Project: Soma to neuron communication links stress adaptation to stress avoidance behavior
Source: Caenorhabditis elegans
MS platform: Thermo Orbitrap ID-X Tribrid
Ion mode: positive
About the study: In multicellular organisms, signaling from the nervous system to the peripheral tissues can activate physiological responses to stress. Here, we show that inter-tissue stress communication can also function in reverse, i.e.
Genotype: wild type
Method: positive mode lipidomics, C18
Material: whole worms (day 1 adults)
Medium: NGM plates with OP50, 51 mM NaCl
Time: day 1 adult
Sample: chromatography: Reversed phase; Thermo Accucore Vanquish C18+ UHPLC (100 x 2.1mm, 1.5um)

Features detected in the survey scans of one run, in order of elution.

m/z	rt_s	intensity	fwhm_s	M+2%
877.7447	1018	3.0e5	9	-
770.6447	1018	2.6e5	6	-
606.5819	1019	4.7e5	8	-
625.5959	1019	4.7e5	8	-
866.6627	1019	3.4e5	8	-
740.5563	1019	1.9e5	6	-
643.5270	1021	1.3e6	9	-
1131.9711	1021	9.8e5	6	32
824.6161	1021	7.5e5	8	-
577.4801	1021	6.1e5	6	-
598.5404	1021	5.3e5	6	-
780.5875	1021	5.2e5	8	-
339.2890	1021	4.9e5	8	-
1155.0471	1021	4.9e5	6	-
348.2016	1021	2.6e5	212	-
659.4833	1021	2.4e5	6	-
621.5449	1021	2.2e5	6	-
452.2489	1021	1.8e5	193	-
1476.1705	1021	1.7e5	9	-
612.5560	1022	1.8e6	8	5
666.6031	1022	8.8e5	9	14
775.6317	1022	6.8e5	8	15
742.5979	1022	5.6e5	8	-
523.5448	1022	4.4e5	6	-
505.5342	1022	4.2e5	6	-
568.6027	1022	2.0e5	6	-
385.1833	1022	1.7e5	27	-
728.5821	1024	2.0e6	6	-
756.6130	1024	6.2e5	6	-
788.6532	1024	6.0e5	9	-
617.5113	1024	4.9e5	9	-
582.5818	1024	4.4e5	6	-
800.6164	1024	3.3e5	9	-
640.5516	1024	3.3e5	11	-
997.7423	1024	1.7e5	6	-
662.5717	1027	1.7e6	6	-
626.5141	1027	4.5e5	6	-
654.5451	1027	3.8e5	6	-
770.6057	1027	3.0e5	9	-
667.5264	1027	2.8e5	6	-
603.5336	1027	2.6e5	12	-
796.5824	1029	4.4e5	6	-
828.6496	1029	3.4e5	6	-
612.5922	1029	2.6e5	6	-
650.6082	1029	2.3e5	8	-
316.2118	1029	2.2e5	201	-
577.5186	1029	1.8e5	8	-
644.5611	1030	3.4e5	6	-
681.6860	1030	3.1e5	6	-
796.6654	1030	2.2e5	6	-
680.5826	1030	1.9e5	6	-
576.5713	1032	1.9e6	6	-
842.6627	1032	1.6e6	9	18
789.6839	1032	1.4e6	8	15
652.6356	1032	6.8e5	6	-
766.5718	1032	6.1e5	9	-
812.6159	1032	5.8e5	8	-
616.5641	1032	5.4e5	6	-
1488.1724	1032	5.2e5	6	52
1398.1865	1032	3.5e5	6	36
639.6398	1032	2.5e5	6	-
845.7101	1032	2.0e5	8	-
711.6971	1033	1.4e6	8	-
1368.1754	1033	1.3e6	6	48
804.6475	1033	1.1e6	8	17
725.7126	1033	6.5e5	8	-
664.5873	1033	5.6e5	11	-
627.6126	1033	4.9e5	6	-
1218.1670	1033	4.3e5	6	-
695.6652	1033	2.8e5	6	-
683.6659	1033	2.5e5	6	-
697.6822	1033	2.2e5	6	-
588.5705	1033	2.1e5	6	-
325.2008	1033	1.6e5	205	-
770.6866	1035	1.8e6	6	-
1270.1598	1035	8.8e5	8	40
686.5925	1035	6.2e5	12	-
783.6818	1035	4.4e5	8	-
651.5559	1035	3.0e5	8	-
768.6706	1035	2.7e5	6	-
681.6501	1035	2.1e5	6	-
374.2172	1035	2.1e5	184	-
624.6360	1035	1.9e5	6	-
676.5871	1036	9.1e5	8	-
819.6949	1036	5.5e5	8	-
788.6527	1036	4.1e5	8	-
714.6241	1036	2.6e5	12	-
691.5483	1036	1.8e5	11	-
666.5666	1038	4.7e5	9	-
824.6162	1038	3.5e5	5	-
669.5665	1038	2.8e5	8	-
856.6802	1038	2.4e5	12	-
698.6655	1039	7.2e5	6	-
846.7017	1039	4.8e5	6	-
823.6658	1039	4.5e5	6	-
678.5991	1039	3.2e5	8	-
694.5979	1039	2.1e5	8	-
784.7389	1041	1.7e6	6	16
638.5716	1041	1.4e6	8	-
753.6710	1041	9.7e5	8	-
794.6078	1041	9.4e5	8	22
720.6188	1041	9.0e5	6	-
782.7229	1041	6.5e5	6	-
798.7545	1041	5.3e5	5	-
525.5605	1041	5.1e5	5	-
834.7107	1041	4.8e5	12	-
717.6006	1041	4.8e5	6	-
1411.2855	1041	4.2e5	9	-
770.7229	1041	3.2e5	5	-
756.7078	1041	2.6e5	5	-
553.5920	1041	2.5e5	6	-
650.6081	1041	2.1e5	6	-
770.6055	1042	6.5e5	8	-
818.6290	1042	3.6e5	9	-
432.2590	1042	1.8e5	207	-
760.6210	1042	1.7e5	6	-
770.6290	1044	1.6e6	6	13
796.6651	1044	1.6e6	8	17
859.7341	1044	1.2e6	8	19
836.6578	1044	9.6e5	9	-
892.6780	1044	2.4e5	8	-
693.5858	1044	1.8e5	6	-
450.2696	1044	1.8e5	201	-
626.5717	1045	1.5e6	8	-
646.5767	1045	7.2e5	8	-
768.5872	1045	4.6e5	9	-
1492.2024	1045	4.2e5	6	-
594.5818	1045	3.0e5	6	-
631.5272	1045	2.9e5	8	-
1490.1885	1045	2.6e5	6	-
628.5511	1045	2.2e5	6	-
654.6032	1045	2.2e5	6	-
830.6629	1047	1.7e6	9	16
539.5397	1047	1.0e6	6	-
704.5821	1047	6.8e5	8	-
804.6470	1047	5.5e5	9	-
584.5978	1047	3.5e5	6	-
732.6134	1047	2.6e5	15	-
449.3375	1047	1.9e5	32	-
719.6157	1048	1.5e6	8	-
784.7384	1048	1.4e6	8	-
413.2661	1048	7.0e5	34	-
798.7541	1048	4.3e5	8	-
654.5667	1048	3.8e5	9	-
853.6760	1048	3.3e5	9	-
638.5718	1050	1.8e6	8	9
868.6801	1050	3.4e5	9	-
822.5979	1050	2.7e5	8	-
762.6004	1051	7.2e5	8	-
666.5666	1051	6.7e5	12	-
688.5867	1051	5.3e5	6	-
643.5271	1051	4.5e5	14	-
666.6035	1051	2.8e5	18	-
759.6355	1051	2.7e5	9	-
686.5927	1053	4.1e5	8	-
768.6131	1053	2.5e5	8	-
714.6248	1053	1.6e5	11	-
772.6210	1054	1.0e6	8	12
769.5879	1054	5.8e5	9	-
660.5903	1054	4.4e5	8	-
669.5663	1054	1.6e5	6	-
620.5974	1056	1.0e6	8	-
718.5978	1056	7.8e5	17	-
768.5875	1056	6.9e5	8	-
652.5874	1056	5.8e5	11	-
914.7655	1056	5.5e5	6	-
730.5978	1056	5.0e5	6	90
832.2402	1056	4.9e5	5	-
694.5982	1056	3.5e5	11	-
667.5701	1056	3.0e5	12	-
758.6287	1056	2.6e5	6	-
603.5344	1056	2.1e5	6	-
856.6787	1056	1.9e5	15	-
891.6892	1056	1.7e5	11	-
664.5874	1058	5.0e5	8	-
596.5974	1059	1.9e6	6	-
800.6599	1059	2.8e5	6	-
850.6320	1059	2.4e5	6	-
692.6168	1059	2.0e5	8	-
784.6234	1061	8.5e5	6	16
733.5943	1061	5.9e5	8	-
681.5856	1061	5.0e5	6	-
872.7317	1061	2.8e5	6	-
812.7334	1061	2.7e5	6	-
626.6081	1062	1.2e6	8	-
816.7032	1062	8.2e5	9	-
769.6661	1062	7.8e5	6	-
798.7180	1062	7.1e5	6	-
798.6817	1062	3.4e5	6	-
810.5982	1062	3.3e5	8	-
850.6732	1062	3.3e5	5	-
826.6319	1064	7.8e5	6	-
780.5876	1064	2.9e5	8	-
692.5821	1065	4.0e5	17	-
803.6997	1067	1.5e6	9	14
653.6554	1067	1.3e6	6	-
1247.2017	1067	1.2e6	6	-
1216.1873	1067	1.1e6	6	-
709.7179	1067	9.5e5	6	-
730.5975	1067	4.1e5	9	-
